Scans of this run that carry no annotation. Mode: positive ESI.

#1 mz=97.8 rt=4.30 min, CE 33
strong (>30%): 97.9
weak (<5%): 68.9 54.9

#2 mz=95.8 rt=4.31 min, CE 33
strong (>30%): 95.8 94.9

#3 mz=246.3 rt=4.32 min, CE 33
strong (>30%): 228.3
medium (5-30%): 106.0 229.2 88.0 101.9 202.1

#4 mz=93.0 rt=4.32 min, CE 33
strong (>30%): 92.9
weak (<5%): 73.6 60.9 73.0 61.9

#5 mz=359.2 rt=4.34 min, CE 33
strong (>30%): 313.2
medium (5-30%): 317.2 312.4 314.2
weak (<5%): 316.2

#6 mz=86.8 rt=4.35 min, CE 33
strong (>30%): 86.9
weak (<5%): 68.9

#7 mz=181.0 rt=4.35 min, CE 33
strong (>30%): 134.0 133.0
medium (5-30%): 163.0 134.9 162.0
weak (<5%): 149.0 131.9 164.0

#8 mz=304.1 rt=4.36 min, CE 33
strong (>30%): 287.0 286.1
medium (5-30%): 199.1 135.0
weak (<5%): 133.9

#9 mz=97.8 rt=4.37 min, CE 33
strong (>30%): 97.9
weak (<5%): 69.0 54.8 95.0

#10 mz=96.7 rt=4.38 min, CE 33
strong (>30%): 96.8
weak (<5%): 67.9 79.1 79.9

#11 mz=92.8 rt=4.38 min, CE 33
strong (>30%): 93.0
weak (<5%): 64.1 75.0 61.0

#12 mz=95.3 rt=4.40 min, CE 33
strong (>30%): 94.9 93.9

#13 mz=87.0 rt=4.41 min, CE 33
strong (>30%): 86.8
weak (<5%): 69.0 70.0 57.0

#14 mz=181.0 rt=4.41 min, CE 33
strong (>30%): 134.1 133.0 163.1
medium (5-30%): 135.1 162.0 149.0
weak (<5%): 132.1 164.0

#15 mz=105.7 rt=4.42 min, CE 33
strong (>30%): 105.9
weak (<5%): 87.9 59.8 88.9 72.9

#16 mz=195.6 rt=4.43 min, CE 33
strong (>30%): 163.9 163.1
medium (5-30%): 178.0 177.1
weak (<5%): 181.9 133.9 135.0

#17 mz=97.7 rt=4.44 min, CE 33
strong (>30%): 97.9
weak (<5%): 68.9 55.0

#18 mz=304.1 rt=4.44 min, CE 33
strong (>30%): 286.8
medium (5-30%): 199.1 285.2 285.9

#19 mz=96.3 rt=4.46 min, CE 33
strong (>30%): 95.9
medium (5-30%): 94.9

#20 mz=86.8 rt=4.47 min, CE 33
strong (>30%): 86.9 85.9

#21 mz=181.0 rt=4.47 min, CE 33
strong (>30%): 134.0 133.0
medium (5-30%): 163.0 135.1
weak (<5%): 148.9 162.0 132.0 164.1

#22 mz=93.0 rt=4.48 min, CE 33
strong (>30%): 93.0
weak (<5%): 60.8 74.6 80.9

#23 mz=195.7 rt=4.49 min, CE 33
strong (>30%): 163.8
medium (5-30%): 162.9 177.1 178.1
weak (<5%): 181.7

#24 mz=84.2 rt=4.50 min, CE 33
strong (>30%): 83.9
weak (<5%): 83.1

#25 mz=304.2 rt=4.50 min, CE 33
strong (>30%): 287.0
medium (5-30%): 286.3 199.1 285.3

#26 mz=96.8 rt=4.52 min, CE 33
strong (>30%): 96.9
weak (<5%): 55.0

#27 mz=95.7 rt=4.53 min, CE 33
strong (>30%): 95.9 94.9

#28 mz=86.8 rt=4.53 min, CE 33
strong (>30%): 86.9
weak (<5%): 68.9

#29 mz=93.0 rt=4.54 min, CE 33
strong (>30%): 92.9
weak (<5%): 60.8 80.9

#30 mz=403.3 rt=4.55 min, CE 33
strong (>30%): 385.2 234.1 357.2
medium (5-30%): 359.2 386.3 313.3 190.0 358.2 384.2 356.2 235.2 216.0
weak (<5%): 208.2 233.2 314.3 339.3 360.2 217.2

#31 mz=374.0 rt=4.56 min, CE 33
strong (>30%): 356.9
medium (5-30%): 235.0 339.1 253.2

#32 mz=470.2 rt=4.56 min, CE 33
strong (>30%): 453.4

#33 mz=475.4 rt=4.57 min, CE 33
strong (>30%): 457.5 347.4
medium (5-30%): 431.3 456.6 432.3 458.7 444.3 429.0 406.1 348.3 237.4 298.5 405.3 377.3 414.4 439.3 401.4 447.1 282.1 360.2 309.2 287.2

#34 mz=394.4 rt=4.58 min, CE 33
strong (>30%): 377.0 209.0
medium (5-30%): 191.2

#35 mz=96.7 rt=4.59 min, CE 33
strong (>30%): 95.8 96.9

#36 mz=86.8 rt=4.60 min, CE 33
strong (>30%): 86.9 85.8

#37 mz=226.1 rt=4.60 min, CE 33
strong (>30%): 209.1

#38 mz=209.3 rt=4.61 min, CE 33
strong (>30%): 134.0 135.0
medium (5-30%): 136.0 133.0

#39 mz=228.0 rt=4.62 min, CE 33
strong (>30%): 210.2
weak (<5%): 211.2 209.3

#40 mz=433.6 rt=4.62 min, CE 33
strong (>30%): 415.4 416.5 414.1 397.8 401.9 323.4 231.2
medium (5-30%): 389.4 321.2 388.4 400.0 267.7 234.6 354.9 360.3 425.2 387.0 397.1 285.2 349.2 369.8 314.4

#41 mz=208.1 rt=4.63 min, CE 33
strong (>30%): 134.1
medium (5-30%): 135.0 133.1

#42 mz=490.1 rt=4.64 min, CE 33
strong (>30%): 473.4

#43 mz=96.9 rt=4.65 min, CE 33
strong (>30%): 95.9 97.0

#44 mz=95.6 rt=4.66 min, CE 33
strong (>30%): 95.9 94.9

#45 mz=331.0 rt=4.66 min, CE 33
strong (>30%): 313.3 312.3 314.2
medium (5-30%): 122.1 284.1 295.3 257.3 298.3 299.3 105.0 285.2 294.5 268.5 288.1 267.4 286.2 264.2 287.0 302.6 192.2 135.1 134.2

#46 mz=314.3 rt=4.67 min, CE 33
strong (>30%): 192.1 135.0 193.1 134.0
medium (5-30%): 133.2
weak (<5%): 194.1 282.2

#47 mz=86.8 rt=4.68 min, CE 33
strong (>30%): 86.8
weak (<5%): 68.9

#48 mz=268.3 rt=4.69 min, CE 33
strong (>30%): 251.2 252.1 250.2 253.2 249.2 265.3 264.2
medium (5-30%): 240.3 226.2 241.2 225.3 248.1 227.2 224.2 239.3 172.1 171.2 254.1 238.3 237.3 147.2 223.1

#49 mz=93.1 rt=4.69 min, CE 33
strong (>30%): 93.0
medium (5-30%): 60.8
weak (<5%): 74.0

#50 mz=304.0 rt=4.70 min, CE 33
strong (>30%): 287.0
medium (5-30%): 286.4 199.1 285.3

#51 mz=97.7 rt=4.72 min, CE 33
strong (>30%): 97.9
weak (<5%): 68.9 55.0

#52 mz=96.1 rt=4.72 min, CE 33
strong (>30%): 95.9 95.0

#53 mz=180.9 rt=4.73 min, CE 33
strong (>30%): 134.0 133.0 163.0
medium (5-30%): 135.0 162.1
weak (<5%): 149.0 131.9

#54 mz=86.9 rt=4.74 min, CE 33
strong (>30%): 86.9
weak (<5%): 68.9

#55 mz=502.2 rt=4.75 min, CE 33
strong (>30%): 287.3 269.3
medium (5-30%): 449.3 305.1 467.2 259.3 229.3
weak (<5%): 203.1 207.1 466.2 213.2 191.1

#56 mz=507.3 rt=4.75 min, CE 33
strong (>30%): 327.3 460.5 461.5
medium (5-30%): 329.3 489.5 328.4 203.0 309.3 490.6 330.3

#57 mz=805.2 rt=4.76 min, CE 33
strong (>30%): 773.3 643.4 611.4
medium (5-30%): 642.7

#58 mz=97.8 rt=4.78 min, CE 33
strong (>30%): 98.0
weak (<5%): 68.9 54.9

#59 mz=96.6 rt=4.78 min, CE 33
strong (>30%): 96.9
weak (<5%): 55.0

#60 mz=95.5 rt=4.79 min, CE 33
strong (>30%): 95.9 94.9

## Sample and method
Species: Nicotiana tabacum
Run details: strain: White Burley; material: leaf; method: LC-MS positive ion mode, Thermo LTQ
Dataset: M-CMV infected Nicotiana tabacum
